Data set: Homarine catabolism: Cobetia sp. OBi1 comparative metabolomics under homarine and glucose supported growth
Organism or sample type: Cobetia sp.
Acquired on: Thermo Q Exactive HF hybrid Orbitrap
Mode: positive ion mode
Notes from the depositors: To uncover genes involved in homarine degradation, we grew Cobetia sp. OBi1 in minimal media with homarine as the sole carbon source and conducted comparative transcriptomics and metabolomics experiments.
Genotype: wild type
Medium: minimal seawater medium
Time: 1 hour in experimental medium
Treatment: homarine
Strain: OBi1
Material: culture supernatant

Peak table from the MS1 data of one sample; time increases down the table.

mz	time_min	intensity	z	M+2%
247.166	3.35	3.1e4	-	-
244.191	3.35	3.0e4	-	-
416.021	3.35	2.7e4	-	-
135.077	3.35	2.1e4	-	-
167.107	3.35	2.1e4	-	-
316.322	3.35	1.8e4	-	-
340.084	3.37	5.7e4	-	-
300.202	3.37	3.1e4	-	-
121.053	3.37	2.5e4	-	-
332.186	3.37	2.2e4	-	-
286.118	3.37	2.1e4	-	-
126.103	3.37	1.9e4	-	-
313.177	3.38	2.6e4	-	-
115.051	3.38	1.8e4	-	-
121.059	3.40	4.3e4	-	-
163.098	3.40	4.1e4	-	-
172.134	3.40	2.1e4	-	-
323.077	3.40	2.0e4	-	-
240.104	3.41	5.6e4	-	-
340.349	3.41	2.2e4	-	-
77.039	3.41	1.9e4	-	-
209.154	3.41	1.9e4	-	-
113.071	3.43	9.3e4	-	-
449.338	3.43	7.1e4	-	-
215.082	3.43	4.2e4	-	-
186.197	3.43	3.4e4	-	-
219.171	3.43	3.0e4	-	-
663.454	3.43	2.9e4	-	-
198.113	3.43	2.7e4	-	-
153.091	3.43	2.4e4	-	-
128.954	3.43	2.3e4	-	-
153.103	3.43	2.2e4	-	-
431.385	3.43	2.1e4	-	-
130.006	3.44	6.0e4	-	-
135.056	3.44	3.3e4	-	-
121.053	3.44	3.2e4	-	-
177.114	3.44	2.8e4	-	-
144.081	3.44	2.6e4	-	-
230.093	3.44	2.5e4	-	-
105.954	3.44	2.4e4	-	-
312.041	3.44	2.4e4	-	-
371.093	3.44	2.3e4	-	-
121.029	3.44	2.1e4	-	-
114.055	3.46	3.8e4	-	-
158.093	3.46	3.5e4	-	-
216.124	3.46	2.7e4	-	-
211.108	3.46	2.6e4	-	-
442.869	3.46	2.6e4	-	-
231.077	3.46	2.4e4	-	-
384.404	3.46	2.4e4	-	-
197.129	3.46	2.3e4	-	-
182.118	3.46	2.2e4	-	-
407.050	3.46	2.1e4	-	-
273.127	3.47	2.4e4	-	-
62.983	3.47	2.3e4	-	-
226.129	3.47	2.2e4	-	-
397.167	3.47	2.1e4	-	-
235.072	3.49	9.2e4	-	-
84.058	3.49	3.1e4	-	-
236.074	3.49	3.1e4	-	-
126.055	3.50	6.1e4	-	-
148.059	3.50	2.8e4	-	-
112.040	3.50	2.6e4	-	-
162.103	3.50	2.3e4	-	-
127.123	3.50	2.2e4	-	-
113.046	3.50	2.2e4	-	-
134.060	3.54	8.4e4	-	-
339.182	3.54	6.7e4	-	-
134.072	3.55	3.0e4	-	-
153.074	3.55	2.7e4	-	-
403.025	3.55	2.3e4	-	-
228.124	3.55	2.1e4	-	-
515.161	3.55	1.9e4	-	-
167.082	3.57	2.5e4	-	-
144.081	3.57	2.5e4	-	-
220.170	3.60	3.0e4	-	-
156.139	3.60	2.5e4	-	-
75.056	3.61	1.6e5	-	-
187.145	3.61	2.8e4	-	-
329.150	3.61	2.1e4	-	-
175.098	3.61	1.9e4	-	-
197.129	3.61	1.9e4	-	-
124.112	3.63	2.9e4	-	-
197.112	3.63	2.8e4	-	-
464.374	3.63	2.7e4	-	-
155.118	3.63	2.6e4	-	-
187.087	3.63	2.4e4	-	-
134.097	3.63	2.3e4	-	-
167.093	3.63	2.2e4	-	-
203.101	3.63	2.2e4	-	-
312.910	3.63	2.1e4	-	-
98.061	3.64	1.1e5	-	-
342.108	3.64	3.4e4	-	-
310.045	3.64	3.3e4	-	-
354.337	3.64	2.6e4	-	-
219.170	3.64	2.4e4	-	-
109.102	3.64	2.3e4	-	-
106.066	3.64	2.3e4	-	-
68.050	3.64	2.0e4	-	-
141.102	3.64	2.0e4	-	-
246.170	3.64	1.9e4	-	-
128.071	3.66	8.4e4	-	-
172.076	3.66	2.5e4	-	-
536.166	3.66	2.3e4	-	-
323.057	3.66	2.1e4	-	-
198.113	3.66	2.1e4	-	-
382.131	3.67	1.2e5	-	-
297.050	3.67	1.1e5	-	-
286.213	3.67	3.1e4	-	-
372.962	3.67	2.9e4	-	-
261.121	3.67	2.6e4	-	-
77.039	3.67	2.1e4	-	-
278.066	3.69	4.3e4	-	-
493.349	3.69	2.9e4	-	-
162.066	3.69	2.6e4	-	-
126.128	3.69	2.4e4	-	-
227.416	3.70	3.1e4	-	-
207.124	3.70	2.6e4	-	-
165.103	3.70	2.1e4	-	-
391.961	3.70	2.1e4	-	-
153.102	3.70	2.1e4	-	-
202.108	3.70	2.0e4	-	-
407.050	3.70	2.0e4	-	-
182.118	3.70	1.8e4	-	-
178.058	3.72	3.8e4	-	-
273.127	3.72	3.3e4	-	-
126.103	3.72	2.9e4	-	-
121.029	3.72	2.8e4	-	-
340.349	3.72	2.7e4	-	-
173.101	3.72	2.6e4	-	-
230.045	3.72	2.4e4	-	-
456.027	3.72	2.4e4	-	-
228.124	3.72	2.2e4	-	-
164.035	3.72	2.2e4	-	-
243.207	3.72	2.1e4	-	-
251.985	3.72	2.0e4	-	-
153.091	3.72	1.9e4	-	-
145.097	3.73	7.5e4	-	-
153.066	3.73	5.4e4	-	-
128.082	3.73	4.6e4	-	-
437.044	3.73	3.1e4	-	-
202.180	3.73	2.4e4	-	-
117.066	3.73	2.4e4	-	-
365.317	3.73	2.3e4	-	-
204.124	3.73	2.3e4	-	-
500.191	3.73	1.8e4	-	-
111.045	3.75	4.6e4	-	-
294.207	3.75	2.8e4	-	-
166.050	3.75	2.6e4	-	-
366.374	3.75	2.1e4	-	-
200.128	3.75	2.0e4	-	-
234.186	3.76	3.7e4	-	-
117.103	3.76	2.5e4	-	-
75.094	3.76	2.4e4	-	-
157.097	3.76	2.1e4	-	-
202.123	3.76	2.1e4	-	-
279.125	3.78	5.3e4	-	-
140.082	3.78	4.6e4	-	-
278.212	3.79	2.9e4	-	-
329.149	3.79	2.6e4	-	-
158.081	3.79	2.5e4	-	-
272.970	3.81	9.3e4	-	-
272.259	3.81	2.4e4	-	-
202.144	3.81	2.4e4	-	-
155.118	3.81	2.3e4	-	-
216.066	3.82	3.9e4	-	-
339.921	3.82	3.2e4	-	-
101.080	3.82	2.7e4	-	-
323.077	3.82	2.4e4	-	-
96.081	3.84	1.9e5	1	-
358.202	3.84	7.4e4	-	-
192.066	3.84	3.8e4	-	-
174.149	3.84	3.0e4	-	-
164.137	3.84	2.9e4	-	-
511.069	3.84	2.7e4	-	-
536.166	3.84	2.6e4	-	-
73.085	3.84	2.5e4	-	-
165.066	3.84	2.5e4	-	-
189.114	3.84	2.2e4	-	-
444.867	3.84	2.1e4	-	-
227.411	3.86	3.4e4	-	-
195.088	3.86	3.0e4	-	-
116.037	3.86	2.3e4	-	-
131.082	3.86	2.3e4	-	-
105.954	3.86	1.8e4	-	-
240.105	3.87	6.3e4	-	-
100.040	3.87	3.0e4	-	-
211.108	3.87	2.6e4	-	-
663.455	3.87	2.5e4	-	-
240.233	3.87	2.3e4	-	-
144.102	3.89	3.1e4	-	-
139.076	3.89	2.8e4	-	-
168.003	3.89	2.7e4	-	-
300.069	3.90	5.8e4	-	-
127.062	3.90	2.8e4	-	-
84.081	3.90	2.5e4	-	-
121.029	3.90	2.2e4	-	-
294.952	3.90	2.1e4	-	-
493.328	3.92	3.6e4	-	-
231.252	3.92	3.6e4	-	-
215.088	3.92	2.8e4	-	-
109.102	3.92	2.8e4	-	-
437.044	3.92	2.8e4	-	-
316.285	3.92	2.7e4	-	-
204.124	3.92	2.6e4	-	-
158.097	3.92	2.5e4	-	-
225.208	3.93	9.2e4	-	-
118.123	3.93	8.4e4	-	-
258.280	3.93	3.5e4	-	-
95.019	3.93	2.9e4	-	-
344.299	3.93	2.9e4	-	-
145.134	3.93	2.5e4	-	-
175.098	3.93	2.4e4	-	-
344.228	3.93	2.3e4	-	-
261.121	3.95	3.2e4	-	-
133.076	3.95	2.8e4	-	-
153.102	3.95	2.1e4	-	-
330.264	3.95	2.1e4	-	-
244.264	3.96	5.0e4	-	-
396.395	3.96	4.5e4	-	-
158.118	3.96	3.7e4	-	-
181.069	3.96	3.2e4	-	-
359.205	3.96	2.4e4	-	-
95.063	3.96	2.3e4	-	-
84.045	3.96	2.2e4	-	-
272.259	3.96	2.1e4	-	-
368.098	3.98	6.8e4	-	-
262.012	3.98	6.5e4	-	-
250.942	3.98	3.4e4	-	-
126.055	3.98	3.2e4	-	-
254.161	3.98	2.9e4	-	-
133.134	3.98	2.8e4	-	-
403.026	3.98	2.7e4	-	-
340.349	3.98	2.5e4	-	-
154.123	3.98	2.5e4	-	-
213.094	3.98	2.1e4	-	-
323.057	3.98	2.1e4	-	-
140.046	3.98	2.0e4	-	-
315.301	3.99	8.1e4	1	-
313.176	3.99	2.6e4	-	-
123.938	3.99	2.6e4	-	-
416.374	3.99	2.0e4	-	-
343.296	4.01	9.8e4	-	-
101.108	4.01	6.9e4	-	-
460.270	4.01	6.6e4	-	-
388.212	4.01	4.6e4	-	-
275.278	4.01	3.2e4	-	-
198.149	4.01	3.0e4	-	-
102.067	4.01	2.6e4	-	-
230.093	4.01	2.6e4	-	-
114.067	4.01	2.3e4	-	-
314.148	4.01	2.2e4	-	-
270.055	4.01	2.2e4	-	-
105.045	4.02	7.0e4	-	-
420.332	4.02	7.0e4	-	-
146.081	4.02	6.5e4	-	-
541.090	4.02	4.5e4	-	-
101.080	4.02	3.4e4	-	-
709.516	4.02	3.4e4	-	-
313.997	4.02	3.2e4	-	-
427.026	4.02	2.8e4	-	-
310.069	4.02	2.4e4	-	-
227.212	4.02	2.4e4	-	-
208.170	4.02	2.3e4	-	-
180.066	4.04	1.8e5	-	-
306.984	4.04	9.1e4	-	-
126.044	4.04	9.0e4	-	-
305.990	4.04	8.6e4	-	-
120.058	4.04	5.5e4	-	-
162.055	4.04	4.3e4	-	-
324.973	4.04	3.7e4	-	-
309.086	4.04	3.5e4	-	-
563.072	4.04	3.2e4	-	-
306.182	4.04	2.1e4	-	-
121.067	4.04	2.0e4	-	-
431.385	4.04	2.0e4	-	-
116.037	4.04	2.0e4	-	-
450.195	4.05	8.7e4	-	-
228.062	4.05	6.8e4	-	-
199.049	4.05	3.4e4	-	-
358.130	4.05	3.3e4	-	-
140.107	4.05	3.2e4	-	-
123.682	4.05	2.5e4	-	-
156.139	4.05	2.4e4	-	-
107.033	4.07	4.0e4	-	-
88.051	4.07	3.5e4	-	-
329.149	4.07	2.7e4	-	-
79.038	4.07	2.6e4	-	-
349.166	4.07	2.5e4	-	-
218.154	4.07	2.0e4	-	-
95.019	4.08	2.3e4	-	-
165.139	4.08	2.0e4	-	-
268.060	4.10	5.3e4	-	-
275.118	4.10	4.5e4	-	-
259.001	4.10	3.9e4	-	-
134.072	4.10	3.1e4	-	-
153.077	4.10	3.1e4	-	-
178.123	4.10	2.9e4	-	-
343.174	4.10	2.9e4	-	-
211.108	4.10	2.8e4	-	-
162.103	4.10	2.7e4	-	-
216.124	4.10	2.5e4	-	-
307.986	4.11	1.9e5	-	-
253.158	4.11	1.0e5	-	-
309.984	4.11	9.1e4	-	-
125.037	4.11	8.9e4	-	-
420.215	4.11	4.0e4	-	-
515.162	4.11	3.3e4	-	-
164.107	4.11	2.4e4	-	-
139.050	4.13	1.8e5	-	-
144.139	4.13	9.3e4	-	-
227.406	4.13	4.2e4	-	-
200.128	4.13	3.0e4	-	-
193.134	4.13	2.4e4	-	-
202.098	4.14	1.7e5	-	-
127.051	4.14	7.2e4	-	-
133.064	4.14	3.8e4	-	-
273.254	4.14	3.8e4	-	-
120.057	4.14	3.6e4	-	-
348.049	4.14	3.4e4	-	-
312.041	4.14	2.9e4	-	-
236.074	4.14	2.6e4	-	-
432.239	4.16	5.4e4	-	-
472.177	4.16	3.8e4	-	-
384.359	4.16	2.7e4	-	-
123.940	4.16	2.2e4	-	-
327.206	4.17	1.3e5	-	-
339.060	4.17	9.3e4	-	-
266.154	4.17	8.5e4	-	-
182.118	4.17	6.8e4	-	-
105.045	4.17	6.8e4	-	-
136.087	4.17	5.2e4	-	-
215.088	4.17	4.0e4	-	-
210.096	4.17	4.0e4	-	-
680.481	4.17	3.9e4	-	-
371.327	4.17	3.8e4	-	-
167.093	4.17	3.6e4	-	-
134.097	4.17	2.7e4	-	-
144.139	4.19	9.0e4	-	-
117.114	4.19	6.5e4	-	-
283.982	4.19	6.0e4	-	-
191.024	4.19	5.5e4	-	-
87.862	4.19	4.5e4	-	-
390.060	4.19	4.1e4	-	-
227.405	4.19	4.1e4	-	-
310.045	4.19	4.1e4	-	-
131.082	4.19	2.2e4	-	-
443.004	4.20	4.8e4	-	-
285.201	4.20	4.5e4	-	-
189.114	4.20	3.4e4	-	-
191.111	4.20	3.3e4	-	-
295.169	4.22	1.1e5	-	-
105.045	4.22	9.9e4	-	-
381.275	4.22	6.0e4	-	-
77.039	4.22	4.0e4	-	-
217.108	4.22	3.3e4	-	-
399.110	4.22	3.3e4	-	-
213.094	4.22	3.1e4	-	-
149.060	4.22	2.7e4	-	-
89.073	4.23	1.6e5	-	-
60.058	4.23	9.2e4	-	-
250.051	4.23	5.6e4	-	-
312.230	4.23	4.7e4	-	-
323.057	4.23	4.6e4	-	-
195.088	4.23	4.4e4	-	-
165.103	4.23	2.5e4	-	-
141.984	4.23	2.4e4	-	-
193.023	4.23	2.3e4	-	-
441.005	4.25	1.2e5	-	-
117.103	4.25	7.3e4	-	-
411.146	4.25	5.7e4	-	-
202.017	4.25	5.3e4	-	-
167.045	4.25	5.2e4	-	-
152.082	4.25	3.8e4	-	-
150.103	4.25	3.7e4	-	-
133.064	4.25	3.5e4	-	-
82.066	4.25	3.0e4	-	-
186.197	4.25	3.0e4	-	-
216.066	4.25	3.0e4	-	-
88.137	4.25	2.7e4	-	-
95.025	4.26	1.7e5	-	-
115.087	4.26	1.3e5	-	-
326.208	4.26	5.6e4	-	-
299.164	4.26	4.8e4	-	-
95.050	4.26	3.6e4	-	-
397.114	4.26	3.1e4	-	-
125.091	4.28	4.5e4	-	-
375.157	4.28	3.5e4	-	-
384.979	4.28	3.2e4	-	-
115.051	4.28	2.8e4	-	-
102.067	4.28	2.6e4	-	-
376.141	4.29	8.3e4	-	-
112.051	4.29	7.3e4	-	-
216.114	4.29	5.2e4	-	-
117.066	4.29	3.9e4	-	-
82.053	4.29	3.3e4	-	-
156.991	4.29	2.9e4	-	-
178.123	4.29	2.7e4	-	-
343.174	4.29	2.7e4	-	-
135.077	4.29	2.5e4	-	-
